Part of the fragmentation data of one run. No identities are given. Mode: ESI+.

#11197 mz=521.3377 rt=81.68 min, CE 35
peak_list = {185.0829: 100, 186.0832: 17, 490.4569: 8, 503.4092: 19, 504.4273: 61}

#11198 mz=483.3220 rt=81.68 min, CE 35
peak_list = {184.9734: 52, 186.0188: 8, 465.4033: 100, 466.4163: 81}

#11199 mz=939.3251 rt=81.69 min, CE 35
peak_list = {417.3355: 29, 735.9710: 29, 755.3349: 24, 770.4351: 100, 804.4965: 24, 819.9778: 32, 906.2387: 47, 920.3316: 27, 921.6561: 34}

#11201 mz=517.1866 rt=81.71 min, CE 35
peak_list = {161.0608: 5, 291.2272: 39, 295.2401: 6, 301.1296: 4, 323.2128: 100, 329.0533: 4, 346.2159: 4, 350.6821: 7, 389.0899: 7, 389.7431: 3, 457.2178: 3, 473.8555: 5, 499.4273: 9, 500.3290: 3}

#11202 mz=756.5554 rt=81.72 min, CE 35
peak_list = {276.1352: 23, 425.3611: 51, 471.0653: 31, 477.5392: 52, 479.6935: 15, 484.6996: 31, 496.3270: 90, 501.0140: 100, 561.4239: 23, 569.7198: 21, 573.5755: 34, 574.7211: 19, 615.6860: 23, 619.6669: 34, 689.1214: 40, 700.9987: 46, 703.5482: 52, 711.4299: 33, 733.8465: 40, 739.4078: 59, 743.5483: 38, 747.8201: 27}

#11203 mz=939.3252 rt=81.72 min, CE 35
peak_list = {273.3316: 30, 505.3157: 30, 550.5591: 31, 554.6390: 28, 619.6346: 44, 662.0502: 36, 697.1007: 30, 801.3188: 28, 835.3252: 36, 895.9471: 41, 903.0029: 31, 915.7736: 100}

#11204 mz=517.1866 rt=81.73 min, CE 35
peak_list = {234.2657: 4, 243.1762: 4, 243.9637: 4, 256.2260: 6, 274.2725: 4, 291.2025: 19, 292.2930: 12, 313.0325: 6, 318.0394: 4, 323.1712: 32, 324.2665: 100, 352.2976: 6, 359.2617: 5, 361.0883: 4, 367.4384: 5, 378.3084: 7, 385.0333: 7, 394.3252: 5, 416.2655: 4, 421.0997: 4, 430.3957: 5, 443.7902: 5, 463.4706: 4, 471.4614: 7, 487.3890: 10, 490.9785: 6, 499.4669: 21, 510.1456: 10}

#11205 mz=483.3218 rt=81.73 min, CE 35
peak_list = {185.0078: 57, 186.0488: 5, 465.3924: 100, 466.4879: 71}

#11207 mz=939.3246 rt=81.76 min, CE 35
peak_list = {586.1963: 86, 589.6092: 100, 590.8290: 57, 662.0712: 57, 755.2984: 62, 759.4861: 52, 770.7330: 57, 777.9605: 62, 824.5740: 91, 839.6359: 38}

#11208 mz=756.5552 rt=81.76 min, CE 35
peak_list = {229.0986: 16, 289.2674: 16, 375.1809: 15, 387.9167: 15, 427.4447: 16, 493.5670: 12, 496.2930: 20, 539.2697: 12, 615.7314: 19, 630.8281: 19, 637.8491: 14, 657.5588: 9, 659.8753: 18, 710.2061: 11, 711.2869: 18, 712.2040: 16, 734.4141: 19, 739.0724: 100, 739.7609: 15, 741.6198: 14, 748.2973: 23}

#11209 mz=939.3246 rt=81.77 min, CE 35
peak_list = {568.1469: 25, 571.5331: 24, 700.0274: 46, 746.3978: 28, 791.9224: 100, 794.5555: 22, 810.7235: 26, 819.4662: 57, 863.3406: 22, 894.0484: 24}

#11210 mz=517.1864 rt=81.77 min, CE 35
peak_list = {199.1379: 4, 237.2222: 3, 242.0879: 3, 244.2954: 4, 266.1238: 3, 272.2242: 2, 291.1432: 8, 292.1986: 20, 323.1500: 30, 324.2256: 100, 343.0484: 3, 371.7020: 3, 389.1620: 11, 391.0948: 2, 417.1428: 4, 423.8376: 4, 428.0892: 5, 472.5638: 6, 474.7549: 3, 477.2197: 3, 487.2790: 6, 490.4748: 3, 499.5400: 8, 500.3148: 10, 501.5035: 3}

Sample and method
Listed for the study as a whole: Petroselinum crispum, blank sample
Mass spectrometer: LTQ-FT (Thermo Fisher Scientific)
Sample: organism: Petroselinum crispum; treatment: cultivation shelf grown, 15N labeled; tissue: root; cultivar: Paramount
Study: LC-MS analysis of parsley
